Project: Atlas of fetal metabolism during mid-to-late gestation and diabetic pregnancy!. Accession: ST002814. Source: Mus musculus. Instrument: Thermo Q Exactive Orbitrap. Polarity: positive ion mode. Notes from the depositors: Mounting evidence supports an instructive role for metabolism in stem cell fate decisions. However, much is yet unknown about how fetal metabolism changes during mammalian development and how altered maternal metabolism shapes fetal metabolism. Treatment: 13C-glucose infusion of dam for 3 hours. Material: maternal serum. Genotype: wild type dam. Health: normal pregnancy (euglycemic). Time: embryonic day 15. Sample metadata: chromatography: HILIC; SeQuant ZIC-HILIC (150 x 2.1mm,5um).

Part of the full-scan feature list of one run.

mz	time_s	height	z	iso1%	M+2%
201.1230	922	5.8e3	-	-	-
496.8686	922	5.8e3	-	-	-
183.9742	922	4.8e3	-	-	-
142.9478	925	9.9e4	-	-	-
236.0722	925	1.8e4	-	-	-
438.8390	925	1.5e4	-	-	-
203.0522	925	1.4e4	-	-	-
536.8609	925	1.1e4	-	-	-
215.0759	925	9.0e3	-	-	-
138.0546	925	5.5e3	-	-	-
356.8885	925	5.1e3	-	-	-
198.1119	925	5.0e3	-	-	-
418.8917	929	3.9e4	1	20	-
162.0702	929	1.3e4	-	-	-
140.9587	932	8.9e3	-	-	-
262.9060	932	5.2e3	-	-	-
275.9558	932	4.8e3	-	-	-
202.0681	936	4.1e4	-	-	-
195.9824	936	3.0e4	-	-	-
126.0524	936	2.2e4	-	-	-
242.9064	936	1.5e4	-	-	-
196.9664	936	1.2e4	-	-	-
142.0262	936	1.1e4	-	-	-
208.0885	936	7.6e3	-	-	-
272.0321	936	5.8e3	-	-	-
165.1132	936	4.6e3	-	-	-
204.1591	936	4.5e3	-	-	-
288.1947	936	4.3e3	-	-	-
122.0811	939	4.0e4	-	-	-
219.9822	939	3.9e4	-	-	-
235.0797	939	2.5e4	-	-	-
222.9455	939	7.4e3	-	-	-
522.8215	939	7.4e3	-	-	-
160.9009	939	7.2e3	-	-	-
250.0501	942	7.4e4	-	-	-
119.0395	942	7.1e4	-	-	-
212.1748	942	2.2e4	-	-	-
262.9371	942	1.3e4	-	-	-
180.9035	942	1.2e4	-	-	-
462.8810	942	6.6e3	-	-	-
